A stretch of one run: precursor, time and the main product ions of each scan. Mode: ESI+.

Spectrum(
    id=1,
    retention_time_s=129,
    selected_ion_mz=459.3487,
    mzs=[279.2234, 339.2317, 339.2785, 399.3015, 399.3428, 459.3497],
    intensities=[34, 17, 22, 21, 14, 100]
)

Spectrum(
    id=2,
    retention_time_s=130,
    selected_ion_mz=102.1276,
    mzs=[58.0700, 60.0472, 60.0838, 102.1302],
    intensities=[2, 46, 19, 100]
)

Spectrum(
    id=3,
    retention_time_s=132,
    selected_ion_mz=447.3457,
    mzs=[310.1682, 387.2495, 447.3434],
    intensities=[3, 8, 100]
)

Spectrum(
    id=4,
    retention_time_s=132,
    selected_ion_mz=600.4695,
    mzs=[89.0654, 184.0746, 459.2459, 503.2336, 518.3181, 600.4734],
    intensities=[4, 3, 28, 3, 16, 100]
)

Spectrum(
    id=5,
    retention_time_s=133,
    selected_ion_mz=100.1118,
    mzs=[55.0566, 58.0710, 83.0870, 100.1143],
    intensities=[100, 3, 58, 84]
)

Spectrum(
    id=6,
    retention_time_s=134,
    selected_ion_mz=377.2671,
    mzs=[196.9141, 256.9627, 317.0226, 377.2685],
    intensities=[3, 23, 1, 100]
)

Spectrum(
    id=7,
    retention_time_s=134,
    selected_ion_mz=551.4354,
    mzs=[59.0631, 184.0802, 295.1951, 431.1010, 506.3680, 507.3752, 549.7040, 551.4376],
    intensities=[3, 7, 100, 5, 10, 6, 5, 100]
)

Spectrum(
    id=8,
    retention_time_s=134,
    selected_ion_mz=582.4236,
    mzs=[184.0731, 506.3640, 524.3738, 582.4230],
    intensities=[26, 6, 100, 16]
)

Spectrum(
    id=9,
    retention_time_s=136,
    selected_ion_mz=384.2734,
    mzs=[121.0672, 227.1226, 227.1297, 255.1255, 297.2177, 302.2158, 384.2745],
    intensities=[5, 32, 6, 3, 14, 4, 100]
)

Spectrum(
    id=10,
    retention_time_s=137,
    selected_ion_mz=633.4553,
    mzs=[498.1306, 571.2095, 573.2894, 616.1635, 616.5314, 633.4459],
    intensities=[1, 4, 8, 17, 1, 100]
)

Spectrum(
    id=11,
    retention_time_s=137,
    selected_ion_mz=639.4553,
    mzs=[104.1124, 524.3726, 535.2444, 639.4494],
    intensities=[3, 16, 14, 100]
)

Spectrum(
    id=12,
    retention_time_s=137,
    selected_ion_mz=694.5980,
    mzs=[100.1141, 184.0767, 307.2680, 511.3390, 579.5281, 634.4445, 635.3195, 635.3306, 635.3556, 694.5983],
    intensities=[16, 3, 9, 3, 36, 38, 2, 5, 5, 100]
)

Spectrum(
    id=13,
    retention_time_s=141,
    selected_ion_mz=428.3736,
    mzs=[73.0310, 85.0276, 88.1125, 100.1133, 102.1249, 165.0888, 271.1569, 299.1509, 369.3113, 428.3752],
    intensities=[2, 4, 3, 2, 3, 5, 15, 5, 4, 100]
)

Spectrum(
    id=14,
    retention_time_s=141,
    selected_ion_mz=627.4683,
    mzs=[104.1096, 524.3590, 567.3142, 627.4704],
    intensities=[11, 8, 9, 100]
)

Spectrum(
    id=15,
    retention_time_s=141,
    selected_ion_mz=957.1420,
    mzs=[104.1092, 487.2973, 546.3178, 546.3553, 547.3675, 816.0160, 954.0901, 957.1395],
    intensities=[6, 13, 6, 78, 20, 46, 8, 100]
)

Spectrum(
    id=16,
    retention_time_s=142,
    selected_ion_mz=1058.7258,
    mzs=[487.2805, 524.3744, 538.3807, 546.3466, 546.3657, 626.3150, 966.5945, 1047.7318, 1048.7531, 1058.7208],
    intensities=[1, 6, 1, 2, 1, 1, 2, 14, 1, 100]
)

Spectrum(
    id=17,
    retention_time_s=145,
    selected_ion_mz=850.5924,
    mzs=[465.2380, 487.2811, 524.3752, 546.3538, 568.3395, 850.5921],
    intensities=[15, 17, 2, 57, 7, 100]
)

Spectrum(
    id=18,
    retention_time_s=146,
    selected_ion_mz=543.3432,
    mzs=[104.1092, 162.9493, 184.0767, 323.2424, 341.3066, 459.2314, 506.3583, 513.8005, 513.8238, 543.3480],
    intensities=[11, 1, 2, 1, 3, 5, 14, 4, 2, 100]
)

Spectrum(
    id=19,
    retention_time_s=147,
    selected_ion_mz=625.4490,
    mzs=[104.1090, 184.0723, 506.3636, 524.3745, 525.3695, 526.3672, 526.3894, 563.3199, 608.2180, 625.4498],
    intensities=[6, 2, 4, 33, 4, 1, 2, 8, 1, 100]
)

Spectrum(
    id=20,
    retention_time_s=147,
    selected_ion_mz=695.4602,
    mzs=[100.1111, 104.1086, 554.3431, 554.8375, 580.5408, 635.1879, 635.2181, 635.2468, 635.4548, 664.2626],
    intensities=[5, 19, 100, 27, 22, 5, 8, 13, 49, 5]
)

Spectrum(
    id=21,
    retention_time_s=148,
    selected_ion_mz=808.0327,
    mzs=[104.1065, 487.2803, 546.3315, 546.3612, 808.0322],
    intensities=[5, 49, 14, 100, 79]
)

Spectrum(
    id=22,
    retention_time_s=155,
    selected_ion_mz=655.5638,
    mzs=[59.0620, 525.1942, 526.1871, 581.2471, 582.2437, 638.3078, 655.5574],
    intensities=[7, 4, 10, 3, 37, 100, 64]
)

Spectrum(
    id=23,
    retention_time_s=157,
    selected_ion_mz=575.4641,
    mzs=[389.3428, 403.3585, 455.2057, 461.3617, 475.3816, 515.3447, 539.4547, 557.4427, 557.4746, 575.4703],
    intensities=[6, 11, 4, 5, 5, 10, 10, 11, 20, 100]
)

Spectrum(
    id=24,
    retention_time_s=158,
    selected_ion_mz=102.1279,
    mzs=[58.0663, 60.0480, 60.0836, 102.1301],
    intensities=[1, 28, 20, 100]
)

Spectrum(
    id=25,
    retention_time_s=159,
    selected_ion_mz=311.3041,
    mzs=[89.1158, 311.3066],
    intensities=[4, 100]
)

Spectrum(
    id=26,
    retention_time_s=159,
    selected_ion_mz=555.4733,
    mzs=[59.0620, 100.1100, 184.0671, 473.2227, 495.2168, 555.4720],
    intensities=[11, 2, 2, 4, 10, 100]
)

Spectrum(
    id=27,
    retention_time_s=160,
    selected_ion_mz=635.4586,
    mzs=[59.0607, 337.1838, 355.2204, 591.3029, 635.4656],
    intensities=[2, 3, 8, 2, 100]
)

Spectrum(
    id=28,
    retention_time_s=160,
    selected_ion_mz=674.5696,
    mzs=[100.1138, 184.0737, 527.2989, 549.0288, 614.1839, 614.2110, 614.3032, 614.4086, 616.1825, 674.5782],
    intensities=[10, 22, 3, 9, 14, 4, 7, 24, 17, 100]
)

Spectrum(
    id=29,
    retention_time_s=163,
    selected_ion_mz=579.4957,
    mzs=[149.1290, 519.2709, 543.4790, 561.4706, 561.4969, 579.5011],
    intensities=[3, 47, 32, 36, 59, 100]
)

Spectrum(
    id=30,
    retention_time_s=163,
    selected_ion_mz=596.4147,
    mzs=[137.0610, 403.3616, 403.3861, 543.3760, 561.4849, 578.4761, 596.4169],
    intensities=[14, 62, 4, 28, 13, 7, 100]
)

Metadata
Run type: pooled QC
Method: QTOF positive mode
Study: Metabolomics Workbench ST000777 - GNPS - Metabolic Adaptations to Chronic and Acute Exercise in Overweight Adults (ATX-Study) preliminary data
